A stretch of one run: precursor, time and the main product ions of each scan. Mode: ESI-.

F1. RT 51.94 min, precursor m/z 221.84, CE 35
83.13:2 159.14:3 172.60:6 175.00:8 177.16:18 178.68:7 186.84:2 203.84:100 204.93:12 221.82:13

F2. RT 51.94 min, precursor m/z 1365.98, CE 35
1206.31:100

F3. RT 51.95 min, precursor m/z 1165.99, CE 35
906.52:7 1006.05:100 1119.64:18 1128.55:9 1147.71:25 1166.36:3

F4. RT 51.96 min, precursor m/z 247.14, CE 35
202.90:4 210.94:6 229.24:100 231.09:4

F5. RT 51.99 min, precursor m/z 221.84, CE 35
140.00:7 159.18:10 177.11:14 178.13:8 185.73:13 188.99:4 202.82:8 203.87:100 205.01:7 221.89:15

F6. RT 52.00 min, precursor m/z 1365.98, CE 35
1206.36:29 1299.65:69 1346.04:100 1366.17:100

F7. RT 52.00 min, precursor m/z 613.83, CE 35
253.27:17 542.61:34 550.49:24 553.32:18 567.83:83 569.83:42 585.99:34 590.82:28 594.41:100 595.47:45

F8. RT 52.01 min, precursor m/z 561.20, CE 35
470.71:35 482.43:49 514.84:86 516.92:51 518.27:31 525.31:37 538.73:34 542.21:47 543.46:60 551.92:100

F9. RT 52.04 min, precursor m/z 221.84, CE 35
109.01:3 149.07:5 176.97:23 177.85:3 184.71:4 185.94:6 194.25:3 203.85:100 204.77:6 221.82:5

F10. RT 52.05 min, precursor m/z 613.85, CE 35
516.60:77 520.62:51 538.81:49 547.91:44 558.26:60 567.00:82 568.30:61 571.23:33 577.98:38 605.58:100

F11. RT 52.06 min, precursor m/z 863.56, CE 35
283.32:26 297.13:15 580.54:70 581.46:100 691.58:21 701.92:24 713.38:17 722.97:29 818.99:24 845.65:88

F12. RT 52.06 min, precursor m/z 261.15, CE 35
215.03:3 217.11:3 224.95:3 243.22:100 245.16:3

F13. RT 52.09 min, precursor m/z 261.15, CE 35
214.86:7 216.89:5 243.10:100 245.21:3

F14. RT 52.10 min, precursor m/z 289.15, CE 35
213.43:3 215.18:3 229.51:10 245.28:5 250.87:6 253.31:14 255.34:2 271.28:100

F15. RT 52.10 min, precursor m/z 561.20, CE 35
400.91:54 494.22:31 502.59:34 515.02:100 517.13:42 529.37:24 532.60:30 542.45:25 543.42:81 552.18:61

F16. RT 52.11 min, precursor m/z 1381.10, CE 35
1344.67:100

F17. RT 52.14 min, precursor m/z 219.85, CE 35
172.87:6 175.07:24 176.13:6 181.88:4 201.59:100 204.72:5 219.81:6

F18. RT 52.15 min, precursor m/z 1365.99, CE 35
1106.26:64 1205.95:23 1366.01:100

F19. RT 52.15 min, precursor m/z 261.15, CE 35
216.96:8 225.02:4 243.19:100 245.16:2

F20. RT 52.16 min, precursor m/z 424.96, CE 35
156.95:18 222.97:18 357.14:39 361.47:19 379.22:28 381.21:52 389.04:47 406.17:24 406.96:100 407.97:25

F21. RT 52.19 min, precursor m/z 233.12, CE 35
215.17:100 217.05:2

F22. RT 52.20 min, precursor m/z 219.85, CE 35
122.99:3 145.28:3 173.04:17 175.13:24 175.92:4 183.76:3 184.75:2 201.16:28 201.79:100 219.77:5

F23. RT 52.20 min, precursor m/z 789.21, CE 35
417.15:41 701.45:100 702.30:28 717.98:28 727.82:36 741.12:20 761.31:71 770.54:51 771.48:24 773.09:17

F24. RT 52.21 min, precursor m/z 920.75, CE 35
588.79:57 814.41:53 874.82:22 876.40:100 885.15:26 890.96:34 901.65:36 903.17:43 916.61:86 918.57:19

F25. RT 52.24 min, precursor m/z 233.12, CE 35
215.14:100

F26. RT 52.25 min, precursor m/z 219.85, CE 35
173.00:11 174.09:5 174.98:30 176.04:10 181.81:4 201.02:13 201.82:100 204.02:3

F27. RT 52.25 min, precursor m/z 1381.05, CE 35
1001.10:29 1300.38:41 1334.63:19 1344.77:100

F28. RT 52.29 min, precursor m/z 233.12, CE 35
215.13:100 217.13:2

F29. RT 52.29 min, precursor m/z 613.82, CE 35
337.97:29 512.73:38 518.05:30 524.18:38 549.47:30 567.57:49 568.35:55 569.39:100 577.44:84 590.71:29

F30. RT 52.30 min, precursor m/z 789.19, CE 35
419.13:25 437.60:55 701.44:100 702.44:42 742.73:49 746.79:44 752.78:34 760.77:59 767.62:42 771.29:72

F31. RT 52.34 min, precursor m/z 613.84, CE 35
252.91:18 483.77:23 517.02:17 524.04:19 545.95:29 567.24:80 569.39:34 582.76:18 593.98:21 595.10:100

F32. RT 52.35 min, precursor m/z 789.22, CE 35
419.19:79 438.50:26 624.36:32 642.77:22 686.77:63 687.60:17 693.81:25 701.57:100 743.01:24 770.55:34

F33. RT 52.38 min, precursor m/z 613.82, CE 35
395.28:21 540.47:21 567.29:100 571.19:36 573.94:25 576.55:33 581.63:20 584.30:25 585.89:41 596.15:19

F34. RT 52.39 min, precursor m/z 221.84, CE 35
83.13:3 92.86:3 177.09:10 180.99:3 193.06:4 194.00:3 203.71:100 204.58:3 206.83:3 222.15:3

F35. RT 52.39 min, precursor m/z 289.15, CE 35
217.28:2 226.75:4 242.87:3 245.09:5 253.26:18 255.24:5 261.65:4 271.17:100 273.23:3

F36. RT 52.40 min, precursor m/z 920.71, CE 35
768.30:12 778.49:11 788.49:100 822.61:12 863.83:27 867.22:14 892.20:23 897.73:13 916.14:33 920.63:87

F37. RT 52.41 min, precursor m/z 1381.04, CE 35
883.71:59 1270.18:81 1357.06:47 1362.22:100

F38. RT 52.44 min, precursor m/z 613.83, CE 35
432.20:39 521.97:32 527.60:30 532.01:36 566.79:73 575.38:47 578.16:27 595.43:63 596.12:85 614.00:100

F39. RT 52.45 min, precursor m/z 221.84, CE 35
124.93:4 149.08:4 163.17:3 172.08:10 177.24:11 186.86:5 193.19:4 203.85:100 204.99:15 221.95:10

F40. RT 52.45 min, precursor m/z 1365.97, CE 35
1094.66:100 1205.78:37 1247.18:82 1338.19:82

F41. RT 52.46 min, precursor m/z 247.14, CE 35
203.07:4 210.93:3 229.13:100

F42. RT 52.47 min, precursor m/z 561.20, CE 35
492.94:39 496.51:53 514.79:82 515.41:23 517.45:26 518.58:26 524.91:52 529.17:50 542.80:100 552.53:27

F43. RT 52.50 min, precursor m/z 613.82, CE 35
499.24:59 525.82:31 538.23:35 549.87:31 562.86:65 567.29:93 568.05:57 578.27:56 595.87:100 613.56:69

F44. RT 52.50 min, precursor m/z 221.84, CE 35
126.04:5 137.16:5 177.44:7 178.17:3 179.10:5 185.73:3 201.79:3 203.78:100 205.03:12 221.80:24

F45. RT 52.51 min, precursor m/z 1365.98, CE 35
1006.30:19 1205.89:69 1236.44:100

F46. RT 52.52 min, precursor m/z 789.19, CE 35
419.19:23 654.71:39 681.08:44 701.67:100 702.59:25 712.98:38 738.36:32 742.79:21 746.64:61 770.59:66

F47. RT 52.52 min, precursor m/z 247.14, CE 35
200.98:3 203.05:4 210.96:8 229.18:100 231.21:3

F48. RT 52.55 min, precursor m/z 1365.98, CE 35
1205.82:9 1277.41:66 1325.72:100 1351.32:18

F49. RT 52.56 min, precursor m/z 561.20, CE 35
408.00:43 442.18:30 493.49:32 507.18:38 513.45:56 514.80:70 537.70:34 538.42:50 541.49:38 542.93:100

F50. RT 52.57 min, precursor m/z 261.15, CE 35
199.24:3 216.94:3 225.20:4 243.20:100 245.34:3

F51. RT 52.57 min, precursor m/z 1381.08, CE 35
1362.36:100

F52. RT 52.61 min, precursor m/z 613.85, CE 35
460.19:37 487.12:29 541.53:27 555.32:26 567.94:100 569.93:63 571.07:58 583.04:59 590.10:71 604.47:31

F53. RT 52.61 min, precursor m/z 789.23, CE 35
417.84:18 419.35:25 694.73:42 701.53:100 702.28:31 717.39:25 729.25:36 730.72:14 746.66:32 770.69:32

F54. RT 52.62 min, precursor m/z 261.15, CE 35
217.02:4 225.00:4 243.15:100

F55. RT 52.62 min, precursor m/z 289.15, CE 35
188.99:3 227.17:4 253.16:16 255.14:2 271.17:100

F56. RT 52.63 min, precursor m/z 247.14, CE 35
200.89:3 203.08:3 211.05:3 229.20:100 231.16:5

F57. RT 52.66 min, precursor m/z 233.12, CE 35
215.07:100 217.00:3

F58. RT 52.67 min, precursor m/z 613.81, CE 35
236.20:22 265.12:32 507.90:20 545.37:18 567.64:30 576.10:27 591.04:18 594.83:62 595.85:100 604.28:39

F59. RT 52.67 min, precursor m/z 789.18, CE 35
379.21:81 437.39:89 472.71:34 557.12:35 619.12:28 659.13:28 701.61:69 702.68:62 743.06:100 771.71:29

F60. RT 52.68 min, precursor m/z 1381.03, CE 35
771.52:15 913.19:100 1277.47:61 1337.04:62

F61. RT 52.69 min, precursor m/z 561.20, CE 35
432.92:18 492.93:32 501.41:14 507.94:23 514.56:39 515.20:18 517.07:30 537.50:38 543.23:100 551.67:31

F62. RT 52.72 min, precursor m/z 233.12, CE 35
215.16:100 217.03:4

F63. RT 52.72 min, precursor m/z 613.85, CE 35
357.18:38 528.31:33 530.01:31 545.44:32 556.15:43 567.19:42 568.11:100 595.18:72 596.07:40 613.71:46

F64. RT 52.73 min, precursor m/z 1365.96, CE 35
1191.98:61 1293.30:100

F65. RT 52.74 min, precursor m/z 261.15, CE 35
214.79:3 216.99:8 243.14:100 243.75:4 245.49:2 246.21:2

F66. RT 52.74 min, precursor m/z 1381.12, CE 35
809.91:100

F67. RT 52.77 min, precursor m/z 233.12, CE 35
215.09:100 217.07:3

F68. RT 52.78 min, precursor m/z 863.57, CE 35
281.47:49 283.68:45 581.25:36 599.54:37 731.11:50 771.45:46 778.73:100 818.05:52 841.22:86 845.14:46

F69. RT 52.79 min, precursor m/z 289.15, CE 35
227.23:2 253.19:11 255.21:3 271.23:100

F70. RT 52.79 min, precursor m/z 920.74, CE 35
829.14:30 844.71:62 852.48:73 884.28:80 887.28:89 902.15:56 903.15:100 920.47:47

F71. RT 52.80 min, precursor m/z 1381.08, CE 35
969.59:100

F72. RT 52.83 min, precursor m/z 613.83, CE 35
358.26:35 528.27:24 551.28:19 567.01:50 568.05:100 569.80:18 590.42:22 594.95:27 596.03:75 613.80:82

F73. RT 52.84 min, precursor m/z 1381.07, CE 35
643.53:100

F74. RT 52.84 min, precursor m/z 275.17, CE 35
231.02:10 239.09:2 257.15:100 259.17:3

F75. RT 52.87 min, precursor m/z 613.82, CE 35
341.20:22 514.36:19 518.30:16 529.21:57 560.54:23 567.52:62 568.72:35 583.99:57 595.54:100 597.13:17

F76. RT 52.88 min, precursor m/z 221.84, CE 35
118.84:5 162.78:5 177.17:15 178.02:6 184.99:9 192.90:5 203.27:26 203.92:100 204.84:6 221.84:20

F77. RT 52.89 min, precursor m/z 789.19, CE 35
283.47:27 402.91:11 650.57:17 666.92:19 680.88:19 698.86:17 701.24:100 725.02:14 728.64:24 735.23:17

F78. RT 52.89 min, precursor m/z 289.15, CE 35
245.05:2 253.06:13 263.43:4 271.24:100

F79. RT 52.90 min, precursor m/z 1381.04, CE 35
1379.97:100

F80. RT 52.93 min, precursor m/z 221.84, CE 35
109.09:7 131.15:6 177.12:11 177.95:6 183.62:5 184.88:4 203.83:100 204.57:5 206.03:10 221.75:20

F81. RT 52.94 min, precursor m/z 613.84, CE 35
420.38:61 475.08:51 478.14:31 510.30:41 515.40:24 518.03:24 540.88:98 567.91:35 577.14:27 596.24:100

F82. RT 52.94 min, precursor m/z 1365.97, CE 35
1317.03:100

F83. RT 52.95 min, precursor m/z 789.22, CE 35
283.66:30 419.45:24 648.48:23 701.37:58 702.39:100 720.83:50 742.21:70 770.16:52 770.77:41 771.62:23

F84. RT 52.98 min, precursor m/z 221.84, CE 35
110.95:19 176.92:28 179.10:9 185.67:20 192.87:6 202.00:11 203.26:40 203.91:100 204.94:16 221.85:27

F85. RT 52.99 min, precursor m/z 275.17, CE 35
167.06:2 231.08:8 257.20:100

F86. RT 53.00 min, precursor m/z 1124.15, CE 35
424.34:69 1023.55:100

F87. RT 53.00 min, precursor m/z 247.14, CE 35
185.17:2 203.05:5 211.21:3 229.18:100

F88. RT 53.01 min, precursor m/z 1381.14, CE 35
1310.72:56 1313.55:100 1380.98:78

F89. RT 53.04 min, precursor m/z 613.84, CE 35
383.14:39 456.23:52 517.35:67 567.29:55 568.23:65 569.00:100 570.10:78 577.81:39 585.48:65 595.81:98

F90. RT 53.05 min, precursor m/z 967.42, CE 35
806.36:88 807.30:41 838.71:67 870.99:56 920.73:96 940.01:50 943.86:100 947.85:23 949.70:23 951.48:29

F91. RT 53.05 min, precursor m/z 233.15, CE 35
215.09:100 217.25:3

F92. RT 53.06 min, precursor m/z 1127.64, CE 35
971.42:37 1000.88:55 1084.55:33 1091.45:100 1098.68:37

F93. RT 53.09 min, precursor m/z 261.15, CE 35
215.12:4 216.98:5 243.11:100 243.85:3 245.10:3

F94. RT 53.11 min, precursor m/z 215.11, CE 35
74.94:10 136.93:9 153.88:6 155.04:15 169.01:14 171.16:41 173.10:13 187.20:6 197.09:61 199.06:100

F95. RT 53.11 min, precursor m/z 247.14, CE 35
203.27:2 229.14:100 231.10:3

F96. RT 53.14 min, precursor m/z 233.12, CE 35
215.09:100 217.07:2

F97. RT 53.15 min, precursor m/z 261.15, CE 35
214.94:5 217.09:8 243.11:100

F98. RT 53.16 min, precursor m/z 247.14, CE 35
210.88:4 229.19:100

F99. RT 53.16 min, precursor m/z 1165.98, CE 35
903.69:16 906.09:15 1006.05:100 1038.35:14 1119.34:8 1121.04:6 1165.63:18

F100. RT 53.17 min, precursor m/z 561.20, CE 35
315.33:17 464.61:19 479.21:18 487.10:19 492.59:21 501.78:21 503.22:17 514.67:100 525.07:21 542.71:97

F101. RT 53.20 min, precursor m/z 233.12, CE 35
215.12:100

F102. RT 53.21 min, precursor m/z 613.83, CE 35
397.56:16 528.00:21 533.55:29 560.45:21 567.92:14 569.78:23 581.68:37 585.35:14 595.35:100 596.97:18

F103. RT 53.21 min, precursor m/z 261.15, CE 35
215.20:4 217.10:6 243.15:100 245.22:3

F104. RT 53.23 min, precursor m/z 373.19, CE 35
265.28:13 311.36:25 312.92:25 327.26:40 329.09:35 336.36:25 337.28:36 338.14:22 354.45:30 355.29:100

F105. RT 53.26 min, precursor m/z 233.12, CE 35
215.10:100 217.00:2

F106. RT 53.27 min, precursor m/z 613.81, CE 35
323.77:26 370.63:32 567.30:46 568.05:53 569.30:100 595.03:75 596.15:74 598.90:65 604.44:57 613.89:44

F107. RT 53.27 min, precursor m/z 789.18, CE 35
281.43:23 419.32:19 439.45:21 701.62:100 702.72:68 738.70:19 743.01:30 758.95:23 782.94:23 789.00:19

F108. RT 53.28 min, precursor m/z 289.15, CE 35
227.10:5 245.27:2 253.11:19 271.18:100 273.25:3

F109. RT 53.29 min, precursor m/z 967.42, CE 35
807.38:43 850.70:38 876.61:16 921.11:19 930.61:100 948.98:33 952.47:22

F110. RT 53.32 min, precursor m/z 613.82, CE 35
464.29:42 522.94:7 566.81:27 567.90:24 568.64:33 580.97:21 582.81:25 584.77:10 593.10:9 595.46:100

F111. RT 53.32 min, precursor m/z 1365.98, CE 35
510.95:14 1006.10:32 1205.99:100 1334.95:69 1347.54:32

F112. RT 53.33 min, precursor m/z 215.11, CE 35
74.91:11 92.99:5 129.06:6 153.03:11 154.10:5 155.06:19 171.14:64 178.97:7 197.06:54 199.10:100

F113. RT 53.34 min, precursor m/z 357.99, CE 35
209.06:9 295.22:8 313.12:20 314.16:10 319.88:11 321.50:13 322.12:84 339.39:100 341.07:9 342.86:16

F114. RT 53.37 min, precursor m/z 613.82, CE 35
527.31:83 546.21:29 549.98:30 567.04:75 567.95:51 577.04:22 581.76:100 589.85:88 595.00:81 596.03:93

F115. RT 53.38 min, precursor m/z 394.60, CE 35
309.10:41 326.06:47 333.40:37 335.22:48 348.00:87 349.28:83 357.03:67 358.24:100 376.37:61 377.12:58

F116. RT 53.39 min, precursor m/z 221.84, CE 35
151.17:3 177.08:10 177.77:4 185.02:7 186.74:6 201.88:4 203.70:100 204.90:11 206.90:6 221.82:5

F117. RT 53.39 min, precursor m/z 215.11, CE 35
74.72:4 92.96:9 128.79:5 155.11:7 168.91:4 171.16:39 173.15:5 179.07:5 197.07:44 199.01:100

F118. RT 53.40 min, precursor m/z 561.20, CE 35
257.39:25 413.23:24 433.92:43 488.10:26 517.99:28 525.40:24 533.81:25 542.88:100 551.23:33 552.57:33

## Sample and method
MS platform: LTQ-FT (Thermo Fisher Scientific)
Sample: blank injection
Data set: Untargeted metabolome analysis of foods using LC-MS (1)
